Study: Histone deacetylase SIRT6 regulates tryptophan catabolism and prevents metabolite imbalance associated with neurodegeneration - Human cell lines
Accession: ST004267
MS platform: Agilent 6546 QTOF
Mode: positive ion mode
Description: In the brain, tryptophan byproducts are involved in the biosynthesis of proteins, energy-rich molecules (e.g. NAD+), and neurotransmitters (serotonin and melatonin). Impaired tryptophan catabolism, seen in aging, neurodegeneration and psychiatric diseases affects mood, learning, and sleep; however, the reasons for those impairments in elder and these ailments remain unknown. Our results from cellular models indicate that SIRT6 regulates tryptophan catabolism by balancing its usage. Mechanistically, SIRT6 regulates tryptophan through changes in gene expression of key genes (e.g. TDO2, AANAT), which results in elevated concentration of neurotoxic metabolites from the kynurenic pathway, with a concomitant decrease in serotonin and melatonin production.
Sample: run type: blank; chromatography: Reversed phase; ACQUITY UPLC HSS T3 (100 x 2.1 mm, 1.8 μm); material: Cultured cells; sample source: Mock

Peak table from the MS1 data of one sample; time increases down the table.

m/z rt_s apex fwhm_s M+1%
863.892 409 7.7e3 6 -
709.933 410 3.5e4 6 -
124.073 410 2.8e4 5 -
828.088 410 2.6e4 6 89
710.363 410 1.8e4 6 -
621.316 410 9.0e3 6 -
770.778 410 7.9e3 6 87
860.033 411 1.6e4 8 -
860.178 411 1.1e4 9 -
859.747 411 1.0e4 10 -
859.607 411 8.8e3 9 63
859.890 412 1.4e4 9 -
141.091 412 1.4e4 6 -
213.109 412 1.2e4 6 -
275.146 414 2.1e4 8 -
181.083 414 1.3e4 10 -
253.164 414 9.0e3 6 -
755.527 414 8.6e3 9 -
159.101 414 8.6e3 6 -
868.170 414 8.4e3 11 -
706.225 415 4.1e4 6 -
705.939 415 3.8e4 6 -
823.593 415 3.1e4 6 76
706.368 415 3.1e4 6 -
823.426 415 2.4e4 6 139
706.510 415 2.0e4 6 -
617.945 415 1.6e4 6 -
705.795 415 1.6e4 6 -
863.315 415 1.5e4 13 -
618.072 415 1.4e4 5 -
706.655 415 1.4e4 5 -
863.170 415 1.3e4 19 -
618.197 415 1.1e4 6 -
988.311 415 1.0e4 5 -
868.314 415 8.9e3 18 -
160.096 415 7.9e3 6 -
706.082 416 4.0e4 6 -
863.460 416 3.6e4 9 -
672.139 416 1.5e4 6 62
868.745 416 1.3e4 9 -
617.822 416 1.2e4 5 -
823.258 416 1.0e4 5 -
868.459 416 9.4e3 14 -
864.605 417 5.2e4 8 -
756.156 417 5.2e4 8 -
756.280 417 4.7e4 8 -
756.030 417 4.2e4 8 71
755.905 417 3.3e4 9 100
756.656 417 2.0e4 6 75
756.780 417 1.6e4 8 -
179.067 417 1.5e4 6 -
868.600 417 1.2e4 15 -
755.654 417 1.2e4 11 -
157.085 417 1.1e4 9 -
672.027 417 1.0e4 6 146
174.112 417 9.9e3 14 -
871.454 417 9.6e3 8 -
389.177 417 8.0e3 6 -
671.915 417 7.8e3 5 190
755.779 419 2.0e4 10 -
757.782 419 1.9e4 8 90
868.886 419 1.9e4 15 -
872.317 419 1.3e4 10 -
757.531 419 1.1e4 8 50
874.026 419 9.3e3 6 -
871.742 419 9.3e3 15 -
871.884 419 9.3e3 8 67
872.032 419 8.9e3 18 -
131.170 420 1.9e4 5 -
758.032 420 1.7e4 8 -
758.158 420 1.4e4 6 -
868.741 420 1.1e4 24 -
873.738 420 1.0e4 10 -
872.176 420 9.7e3 15 -
913.047 420 9.1e3 11 -
872.745 420 8.4e3 18 -
872.603 420 8.3e3 13 -
871.597 420 7.8e3 10 -
869.030 421 2.6e4 15 -
757.908 421 1.8e4 9 -
876.180 421 1.4e4 10 -
876.033 421 1.2e4 13 46
876.606 421 1.0e4 8 -
876.745 421 1.0e4 9 67
875.901 421 8.2e3 13 -
985.694 421 8.1e3 6 89
869.174 422 4.7e4 13 -
913.328 422 1.9e4 11 38
876.321 422 1.4e4 9 -
876.042 422 1.1e4 9 48
913.184 422 1.1e4 14 81
845.172 422 1.0e4 5 -
845.314 422 8.3e3 8 -
871.891 422 8.2e3 9 -
844.884 422 7.9e3 5 -
876.615 422 7.8e3 15 -
125.059 424 2.4e4 5 -
913.616 424 2.2e4 10 -
913.760 424 1.9e4 10 -
913.471 424 1.8e4 9 -
873.885 424 1.6e4 10 -
913.899 424 1.4e4 10 -
914.045 424 1.3e4 11 -
913.192 424 1.1e4 8 84
760.777 424 1.0e4 11 -
761.031 425 4.1e4 10 77
877.453 425 2.5e4 6 45
760.906 425 2.2e4 9 -
877.737 425 2.1e4 9 -
877.594 425 2.0e4 9 32
149.117 425 2.0e4 5 -
877.880 425 2.0e4 6 32
878.024 425 2.0e4 8 27
878.166 425 1.6e4 8 -
874.746 425 1.5e4 10 52
875.598 425 1.5e4 9 -
874.890 425 1.4e4 15 -
875.459 425 1.4e4 9 88
875.890 425 1.3e4 11 -
872.890 425 1.2e4 13 -
875.325 425 9.7e3 11 -
202.180 426 2.2e4 5 -
871.320 426 1.9e4 8 -
877.310 426 1.9e4 8 69
192.174 426 1.6e4 6 -
875.740 426 1.2e4 8 -
877.164 426 9.9e3 10 -
950.022 426 8.0e3 5 -
187.094 427 2.0e4 6 -
875.030 427 1.5e4 10 -
89.059 427 1.2e4 5 -
145.086 427 1.0e4 5 -
162.127 427 7.9e3 6 -
863.463 427 7.6e3 8 -
874.322 429 2.6e4 13 48
873.182 429 1.6e4 11 -
873.033 429 1.3e4 14 -
875.173 429 1.2e4 13 -
873.756 430 5.0e4 6 -
873.613 430 4.0e4 9 52
873.898 430 4.0e4 9 -
873.470 430 3.9e4 8 60
874.039 430 3.9e4 11 -
874.181 430 3.3e4 13 -
873.323 430 2.8e4 10 -
283.212 430 2.5e4 14 21
358.207 430 1.8e4 9 -
363.162 430 1.6e4 9 -
140.076 430 1.5e4 273 -
169.083 430 1.4e4 6 -
764.661 430 8.5e3 11 -
275.146 430 8.4e3 5 -
764.911 430 7.6e3 8 -
151.073 431 1.8e4 5 -
129.091 431 1.6e4 6 -
259.114 432 9.8e3 6 -
433.203 434 9.4e3 8 -
187.073 435 2.7e4 6 -
194.175 435 1.2e4 6 -
213.110 435 1.1e4 10 -
288.177 435 7.7e3 5 -
281.196 436 2.5e4 5 -
150.128 436 9.0e3 13 -
371.226 437 4.4e4 6 28
223.094 437 2.2e4 6 -
183.101 437 1.5e4 6 -
409.182 437 1.2e4 5 -
372.186 437 1.1e4 11 -
377.140 437 1.0e4 15 -
182.081 437 9.3e3 5 -
214.180 437 9.1e3 11 -
448.275 437 9.0e3 9 -
218.138 437 8.1e3 11 -
245.185 439 1.9e4 5 -
579.917 439 8.4e3 284 -
261.159 440 3.3e4 6 -
245.135 440 2.4e4 6 -
223.153 440 9.1e3 6 -
188.164 440 8.2e3 6 -
272.185 443 2.0e4 4 -
74.530 443 1.8e4 388 -
185.078 443 9.5e3 8 -
172.133 443 9.0e3 30 -
402.232 444 1.8e4 11 -
144.174 444 1.7e4 5 -
477.229 444 1.4e4 8 -
407.188 444 1.4e4 10 -
365.015 445 2.7e4 5 -
482.094 445 1.2e4 5 -
472.274 445 1.0e4 6 -
210.170 445 8.8e3 10 -
362.240 445 8.0e3 5 -
283.212 446 4.4e4 5 -
167.012 448 5.2e4 516 -
415.253 448 4.8e4 5 21
193.143 448 2.6e4 10 -
277.175 448 1.4e4 6 -
327.202 448 1.2e4 9 -
870.894 448 8.3e3 20 -
289.161 449 1.3e4 8 -
